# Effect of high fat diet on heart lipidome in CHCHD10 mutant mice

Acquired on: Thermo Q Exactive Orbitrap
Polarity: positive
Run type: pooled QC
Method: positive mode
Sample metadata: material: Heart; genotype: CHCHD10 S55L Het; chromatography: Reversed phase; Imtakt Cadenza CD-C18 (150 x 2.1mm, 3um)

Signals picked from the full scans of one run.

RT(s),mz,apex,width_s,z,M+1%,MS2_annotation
1349,624.6278,1.1e7,7,1,48,
1349,668.6537,9.2e6,10,1,43,
1349,797.6428,9.2e6,8,-,-,
1352,636.6278,1.1e8,8,1,45,Cer 41:1;O2; C41H81NO3 [M+H]+
1352,618.6172,8.3e7,8,1,43,Cer 41:1;O2; C41H81NO3 [M+H-H2O]+
1353,623.5023,1.6e7,8,1,45,
1354,682.5968,3.7e7,8,1,48,C41H76O6 [M+NH4]+
1354,708.6121,3.1e7,10,1,50,TG 40:2; C43H78O6 [M+NH4]+
1357,602.5115,1.0e7,11,1,11,
1359,599.5027,6.4e8,13,1,43,
1362,625.5179,4.6e7,11,1,47,
1362,668.6175,1.6e7,8,1,48,DG 38:1; C41H78O5 [M+NH4]+
1366,650.6433,1.2e8,8,1,48,Cer 42:1;O2; C42H83NO3 [M+H]+
1366,632.6328,8.3e7,8,1,47,Cer 42:1;O2; C42H83NO3 [M+H-H2O]+
1371,601.5172,1.9e8,19,1,37,
1373,627.5335,4.9e7,16,1,44,
1379,710.6280,1.9e7,9,1,50,TG 40:1; C43H80O6 [M+NH4]+
1379,736.6435,1.7e7,8,1,55,
1379,762.6594,9.3e6,9,1,48,TG 44:3; C47H84O6 [M+NH4]+
1384,882.7311,6.4e7,10,1,71,C59H96NO4+
1385,812.6532,2.3e9,9,1,60,
1385,795.6275,9.8e8,9,1,59,
1385,855.6812,2.8e7,9,1,61,
1385,713.5490,2.2e7,9,1,56,
1385,645.4866,2.0e7,9,1,53,
1385,839.6639,2.0e7,12,1,51,
1385,603.4396,1.8e7,9,1,47,
1385,535.3774,1.8e7,9,1,37,
1385,467.3147,1.7e7,9,1,33,C30H43O4+
1385,868.7152,1.5e7,10,1,80,
1385,509.3621,1.4e7,8,1,28,
1385,577.4243,1.3e7,9,1,44,C38H57O4+
1385,455.3147,1.2e7,9,1,30,
1385,399.2521,1.2e7,9,1,29,C25H35O4+
1385,441.2992,1.1e7,9,1,29,C28H41O4+
1385,671.5020,1.1e7,9,1,52,
1385,591.4401,1.0e7,9,1,59,
1385,659.5019,1.0e7,9,1,45,
1385,523.3775,9.6e6,9,1,44,
1387,896.7464,1.2e7,10,1,77,
1387,854.7028,1.2e7,12,-,-,
1389,828.6825,9.1e6,9,1,79,
1393,648.7368,1.0e7,8,1,51,
1394,603.5304,1.8e7,46,1,43,C39H71O4+
1397,738.6593,1.3e7,10,1,52,
1398,764.6749,3.7e7,10,1,53,
1400,790.6905,4.0e7,13,1,55,TG 46:3; C49H88O6 [M+NH4]+
1400,890.7787,1.4e7,22,1,62,C55H104NO7+
1400,1008.8338,9.6e6,10,1,68,
1401,816.7058,4.7e7,14,1,58,
1401,916.7941,1.1e7,21,1,60,
1403,968.7684,1.5e7,16,-,-,C63H98O6 [M+NH4]+
1404,842.7216,6.6e7,12,1,59,TG 50:5; C53H92O6 [M+NH4]+
1404,577.5183,1.7e7,21,1,39,C37H69O4+
1404,840.7057,1.0e7,18,1,56,TG 50:6; C53H90O6 [M+NH4]+
1405,868.7373,7.2e7,14,1,61,
1407,892.7374,1.7e7,11,1,62,C57H94O6 [M+NH4]+
1408,894.7525,1.1e8,11,1,65,
1408,944.7683,5.9e7,9,1,68,C61H98O6 [M+NH4]+
1408,798.6745,1.2e7,8,1,67,
1408,866.7217,9.7e6,19,1,61,TG 52:7; C55H92O6 [M+NH4]+
1409,918.7529,2.5e7,15,1,66,C59H100NO6+
1409,994.7839,8.8e6,11,1,74,C65H104NO6+
1411,969.7718,1.1e7,16,-,-,
1415,880.7158,4.1e8,8,1,66,
1415,863.6897,1.3e8,8,1,66,
1415,766.6903,3.1e7,9,1,58,TG 44:1; C47H88O6 [M+NH4]+
1416,792.7058,1.0e8,9,1,54,
1416,996.7983,1.2e7,16,1,75,C65H106NO6+
1417,818.7214,1.9e8,11,1,55,
1417,970.7831,3.8e7,12,1,71,C63H104NO6+
1419,844.7370,3.3e8,10,1,59,TG 50:4; C53H94O6 [M+NH4]+
1422,896.7678,8.1e8,11,1,64,TG 54:6; C57H98O6 [M+NH4]+
1422,870.7525,5.2e8,12,1,62,TG 52:5; C55H96O6 [M+NH4]+
1422,980.8616,2.3e7,11,1,68,
1422,966.8465,1.8e7,11,1,64,
1422,954.8457,1.7e7,12,1,66,
1423,901.7232,1.3e7,12,1,56,
1423,940.8301,1.2e7,12,1,67,
1424,920.7676,2.2e8,11,1,64,
1424,946.7830,1.7e8,11,1,67,
1426,832.7372,2.1e7,11,1,61,TG 49:3; C52H94O6 [M+NH4]+
1427,806.7215,1.0e7,11,1,62,TG 47:2; C50H92O6 [M+NH4]+
1428,858.7527,3.3e7,9,1,60,TG 51:4; C54H96O6 [M+NH4]+
1428,884.7683,3.1e7,9,1,59,
1430,922.7830,4.6e8,9,1,65,TG 56:7; C59H100O6 [M+NH4]+
1430,948.7985,1.7e8,22,1,66,
1430,972.7983,4.2e7,16,1,68,TG 60:10; C63H102O6 [M+NH4]+
1430,998.8137,1.8e7,12,1,76,C65H108NO6+
1430,1006.8769,1.2e7,9,1,70,
1432,794.7215,1.0e8,8,1,56,
1434,846.7528,1.1e9,9,1,60,TG 50:3; C53H96O6 [M+NH4]+
1434,820.7370,4.1e8,10,1,58,TG 48:2; C51H94O6 [M+NH4]+
1434,930.8458,3.5e7,12,1,72,
1434,916.8308,2.6e7,10,1,65,
1434,768.7061,1.6e7,9,1,50,
1434,904.8287,1.3e7,10,1,60,
1434,890.8157,1.2e7,8,1,53,C56H108NO6+
1434,851.7082,9.9e6,9,1,50,
1436,903.7390,2.1e7,14,1,54,
1438,898.7836,2.5e9,10,1,63,TG 54:5; C57H100O6 [M+NH4]+
1438,872.7684,2.3e9,10,1,61,
1438,982.8771,6.0e7,12,1,64,
1438,968.8618,4.2e7,12,1,71,
1438,942.8457,4.1e7,13,1,69,
1438,877.7240,1.5e7,14,1,63,
1438,928.8310,1.3e7,13,1,69,
1438,881.7578,1.2e7,9,1,59,
1439,956.8613,5.5e7,14,1,67,
1443,974.8139,3.4e7,22,1,74,C63H108NO6+
1444,808.7374,1.3e7,10,1,62,
1445,950.8141,2.9e8,9,1,67,C61H108NO6+
1445,860.7687,1.0e8,8,1,57,C54H102NO6+
1445,886.7841,1.0e8,8,1,62,TG 53:4; C56H100O6 [M+NH4]+
1445,834.7531,4.3e7,9,1,60,TG 49:2; C52H96O6 [M+NH4]+
1445,912.7990,2.4e7,9,1,63,C58H106NO6+
1445,1008.8922,1.5e7,10,1,94,C65H118NO6+
1447,924.7987,6.7e8,9,1,66,TG 56:6; C59H102O6 [M+NH4]+
1447,976.8296,4.7e7,9,1,72,
1447,994.8767,1.5e7,8,1,61,
1447,929.7538,1.1e7,9,1,60,
1448,1000.8293,1.5e7,18,1,71,C65H110NO6+
1450,829.7968,1.6e8,9,1,54,
1450,549.4866,1.3e7,9,1,44,C35H65O4+
1450,828.7900,9.9e6,7,-,-,
1452,822.7530,3.0e8,10,1,58,TG 48:1; C51H96O6 [M+NH4]+
1452,984.8934,6.2e7,14,1,66,
1452,970.8774,4.7e7,14,1,63,
1452,883.7717,1.1e7,12,1,77,
1453,874.7842,4.0e9,12,1,62,
1453,900.7992,3.6e9,13,1,64,
1453,848.7686,1.4e9,13,1,60,TG 50:2; C53H98O6 [M+NH4]+
1453,958.8769,7.1e7,16,1,64,
1453,944.8619,5.1e7,16,1,70,
1453,601.5180,4.7e7,10,1,47,C39H69O4+
1453,796.7371,3.7e7,12,1,46,TG 46:0; C49H94O6 [M+NH4]+
1453,932.8606,3.0e7,17,1,69,
1453,577.5187,2.5e7,12,1,48,
1453,906.7518,1.2e7,14,-,-,
1454,575.5024,4.2e7,12,1,32,C37H67O4+
1454,880.7414,1.0e7,16,-,-,
1456,857.7588,1.0e7,10,1,69,
1458,918.8460,2.4e7,18,1,67,
1460,905.7542,1.8e7,18,-,-,
1460,879.7394,1.5e7,17,-,-,
1464,952.8299,2.5e8,10,1,64,TG 58:6; C61H106O6 [M+NH4]+
1464,888.7996,1.9e8,8,1,64,TG 53:3; C56H102O6 [M+NH4]+
1464,862.7844,1.5e8,9,1,63,
1464,914.8146,5.8e7,10,1,67,C58H108NO6+
1464,836.7688,5.5e7,8,1,54,
1464,978.8454,4.6e7,10,1,75,TG 60:7; C63H108O6 [M+NH4]+
1465,926.8142,4.0e8,19,1,68,TG 56:5; C59H104O6 [M+NH4]+
1465,1010.9086,1.3e7,11,1,65,
1465,810.7532,1.2e7,6,1,41,
1469,986.9090,5.7e7,16,1,77,
1469,972.8931,5.1e7,16,1,65,
1469,907.7703,1.8e7,19,1,58,
1470,902.8150,3.6e9,14,1,64,TG 54:3; C57H104O6 [M+NH4]+
1470,928.8298,3.7e8,16,1,68,TG 56:4; C59H106O6 [M+NH4]+
1470,603.5337,8.0e7,11,1,51,C39H71O4+
1470,946.8775,5.5e7,16,1,66,
1470,882.7543,9.2e6,20,-,-,
1471,876.8000,3.6e9,12,1,62,TG 52:2; C55H102O6 [M+NH4]+
1471,960.8928,6.8e7,16,1,64,
1472,902.7211,1.8e7,14,1,72,
1472,902.8882,1.3e7,9,-,-,
1474,850.7844,1.4e9,13,1,60,
1474,577.5181,7.4e7,11,1,45,C37H69O4+
1474,908.8065,2.0e7,11,1,67,C59H106NO5+
1475,824.7687,1.4e8,11,1,55,
1475,881.7555,1.5e7,21,-,-,
1476,934.8766,3.3e7,14,1,63,
1476,920.8612,2.3e7,14,1,65,
1476,551.5025,2.0e7,11,1,44,C35H67O4+
1476,882.7945,9.1e6,9,1,78,
1477,788.6157,9.4e6,9,1,66,C44H86NO8P [M+H]+
1480,714.6163,9.1e6,11,1,56,CE 22:6; C49H76O2 [M+NH4]+
1481,910.8205,3.4e7,13,1,64,
1482,890.8154,1.6e8,10,1,63,TG 53:2; C56H104O6 [M+NH4]+
1482,954.8457,1.2e8,11,1,69,TG 58:5; C61H108O6 [M+NH4]+
1482,916.8305,7.3e7,11,1,70,TG 55:3; C58H106O6 [M+NH4]+
1482,980.8610,3.3e7,11,1,70,C63H114NO6+
1482,884.8045,1.9e7,11,1,56,C57H106NO5+
1484,864.8001,8.8e7,9,1,57,TG 51:1; C54H102O6 [M+NH4]+
1484,858.7893,1.2e7,9,1,50,
1485,838.7837,1.2e7,10,1,64,TG 49:0; C52H100O6 [M+NH4]+
1485,942.8453,1.0e7,11,-,-,
1488,860.8053,3.7e7,10,1,60,
1488,886.8208,2.3e7,11,1,61,
1490,930.8455,5.6e8,11,1,66,
1490,956.8604,7.4e7,13,1,63,TG 58:4; C61H110O6 [M+NH4]+
1490,369.3509,4.7e7,9,1,32,C27H45+
1490,690.6169,4.6e7,9,1,55,CE 20:4; C47H76O2 [M+NH4]+
1490,1014.9386,1.4e7,11,1,78,
1490,834.7887,1.3e7,10,1,63,
1490,1000.9237,1.1e7,13,1,74,
1491,988.9237,6.0e7,14,1,71,
1491,974.9088,4.5e7,12,1,71,
1491,910.7866,1.1e7,15,1,30,
1492,904.8306,2.2e9,12,1,64,TG 54:2; C57H106O6 [M+NH4]+
